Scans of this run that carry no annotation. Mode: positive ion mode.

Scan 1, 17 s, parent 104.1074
- below 10%: 88.023
- 10-50%: 86.060	87.044
- above 50% of base peak: 104.108

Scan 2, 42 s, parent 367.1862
- below 10%: 132.987	183.001	187.094	198.109	203.040	209.128	225.125	252.881	282.907	288.892	301.850	303.048	321.156
- 10-50%: 160.076	216.957	319.048	365.136
- above 50% of base peak: 367.190

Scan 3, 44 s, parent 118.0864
- 10-50%: 103.925
- above 50% of base peak: 118.087

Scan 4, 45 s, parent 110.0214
- 10-50%: 77.999	93.877	99.013
- above 50% of base peak: 87.005	96.010

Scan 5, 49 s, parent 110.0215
- above 50% of base peak: 87.005	96.011	99.014

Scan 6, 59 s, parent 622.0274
- below 10%: 207.820	245.934	262.950	263.962	291.937	353.958	371.985	393.967	396.947	413.976	415.967	455.981	475.991	539.970	539.997	558.019
- 10-50%: 274.931
- above 50% of base peak: 622.028

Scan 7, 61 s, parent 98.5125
- above 50% of base peak: 87.005	96.011

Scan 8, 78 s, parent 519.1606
- below 10%: 117.059	118.066	144.085	170.055	177.034	189.072	190.104	211.238	270.073	299.079	363.097	434.062	446.011	460.042	517.223
- 10-50%: 206.101
- above 50% of base peak: 188.070	205.097

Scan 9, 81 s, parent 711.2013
- below 10%: 85.035	129.054	171.052	183.028	201.958	231.065	262.055	262.076	265.152	287.067	308.115	342.126	395.028	433.137
- 10-50%: 127.038	141.021	201.039
- above 50% of base peak: 261.062

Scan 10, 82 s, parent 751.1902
- 10-50%: 85.028	121.029	177.059	261.061	263.092	265.142	266.037	305.058	327.065	364.086	413.061	427.137	429.100	447.076	447.115	449.113	485.076
- above 50% of base peak: 751.190

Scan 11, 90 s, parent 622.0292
- below 10%: 168.002	196.062	200.022	215.817	252.927	289.937	303.157	331.959	393.965	412.140	455.992	463.651	477.990	539.932	540.008	558.027
- 10-50%: 265.155
- above 50% of base peak: 622.028

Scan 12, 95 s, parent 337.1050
- below 10%: 105.035	118.087	120.051	123.119	139.073	159.035	169.136	194.993	198.034	214.084	273.172	276.019	294.058	296.038	328.068	329.070	335.168
- above 50% of base peak: 337.105

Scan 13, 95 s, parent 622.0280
- below 10%: 145.061	148.052	169.099	185.951	190.020	193.050	243.938	245.929	246.922	289.940	373.959	391.977	475.991	489.086	540.015	558.026	577.034
- above 50% of base peak: 622.030

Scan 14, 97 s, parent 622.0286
- below 10%: 169.109	177.057	184.966	227.968	229.921	266.104	274.931	287.942	287.980	393.976	413.986	414.965	456.023	477.982	521.135	602.011
- 10-50%: 540.015
- above 50% of base peak: 622.027

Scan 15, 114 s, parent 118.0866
- below 10%: 114.025
- above 50% of base peak: 118.086

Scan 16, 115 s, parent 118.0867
- 10-50%: 94.946
- above 50% of base peak: 118.086

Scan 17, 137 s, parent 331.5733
- 10-50%: 147.040	149.088	155.073	177.059	208.887	212.081	219.020	226.013	229.038	251.069	275.049	285.896	298.017	310.036	313.077	320.054
- above 50% of base peak: 149.059	319.049

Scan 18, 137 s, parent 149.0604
- below 10%: 84.081	99.026	116.963	126.972	140.949
- 10-50%: 90.974
- above 50% of base peak: 149.060

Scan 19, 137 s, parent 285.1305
- below 10%: 131.069	147.119	159.062	166.927	184.973	192.071	196.142	211.009	220.041	238.045	246.081	257.034	259.127	264.077	283.288
- 10-50%: 273.927
- above 50% of base peak: 285.129

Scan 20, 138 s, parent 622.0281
- below 10%: 145.050	218.168	232.904	247.934	267.939	274.935	331.968	332.944	351.954	367.013	415.970	444.267	460.658	477.988	558.109	586.768
- 10-50%: 540.004
- above 50% of base peak: 622.028

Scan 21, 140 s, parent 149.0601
- below 10%: 102.015	105.036	130.011	130.096	147.038
- 10-50%: 132.002
- above 50% of base peak: 149.061

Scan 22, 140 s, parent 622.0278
- below 10%: 197.082	207.070	246.922	339.047	393.974	397.097	427.091	455.973	464.130	475.993	539.999	557.983	580.065
- 10-50%: 313.074	343.081	367.086	463.123
- above 50% of base peak: 622.029

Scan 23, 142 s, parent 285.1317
- below 10%: 85.100	133.092	156.996	157.063	174.964	199.176	200.957	208.020	222.014	227.081	245.927	247.245	251.071	255.913	261.057	283.270
- 10-50%: 244.105
- above 50% of base peak: 285.130

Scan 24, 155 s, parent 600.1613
- 10-50%: 85.026	129.061	147.064	174.992	225.758	305.050	323.056	323.139	330.035	331.085	347.047	369.103	413.065	465.166
- above 50% of base peak: 153.020	273.076	446.111	600.166

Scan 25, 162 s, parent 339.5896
- 10-50%: 83.051	121.027	130.057	149.016	150.989	153.010	164.983	184.963	246.052	257.226	271.060	274.075	319.785	325.080	328.081	337.093
- above 50% of base peak: 85.029	273.077

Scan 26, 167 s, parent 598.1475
- below 10%: 85.029	129.055	273.064	287.057	293.042	327.023	331.100	364.041	365.057	369.023	463.126	595.169
- 10-50%: 147.066	272.066	345.030	363.041	579.171
- above 50% of base peak: 271.061

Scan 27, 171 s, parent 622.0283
- below 10%: 167.079	197.117	206.972	207.144	229.098	235.063	245.936	292.104	305.247	323.266	324.247	341.275	344.936	360.312	393.975	475.994
- 10-50%: 540.003
- above 50% of base peak: 622.026

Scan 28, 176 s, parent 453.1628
- below 10%: 108.901	139.041	202.110	227.120	321.815	438.145
- 10-50%: 191.079	192.091	231.068	245.099	255.097	289.117	324.172	349.135	353.316	392.142	447.112
- above 50% of base peak: 436.136

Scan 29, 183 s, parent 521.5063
- below 10%: 147.054	161.131	175.009	176.046	217.156	271.183	370.116	391.059	442.508	489.503	493.057	498.493	507.220
- 10-50%: 175.038	208.068	369.119	507.499
- above 50% of base peak: 207.066

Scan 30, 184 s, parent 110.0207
- 10-50%: 96.996	99.002
- above 50% of base peak: 87.004	96.010

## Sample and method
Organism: Citrus sinensis
MS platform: maXis 4G
Preparation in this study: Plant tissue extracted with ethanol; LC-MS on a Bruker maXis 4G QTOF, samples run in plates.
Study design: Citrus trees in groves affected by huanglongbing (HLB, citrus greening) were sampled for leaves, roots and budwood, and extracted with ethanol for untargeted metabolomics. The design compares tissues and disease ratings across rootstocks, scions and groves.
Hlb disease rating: 1
Genotype: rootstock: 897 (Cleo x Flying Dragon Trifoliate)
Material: Leaf
Strain: Ruby Red
Health: Survivor
Project: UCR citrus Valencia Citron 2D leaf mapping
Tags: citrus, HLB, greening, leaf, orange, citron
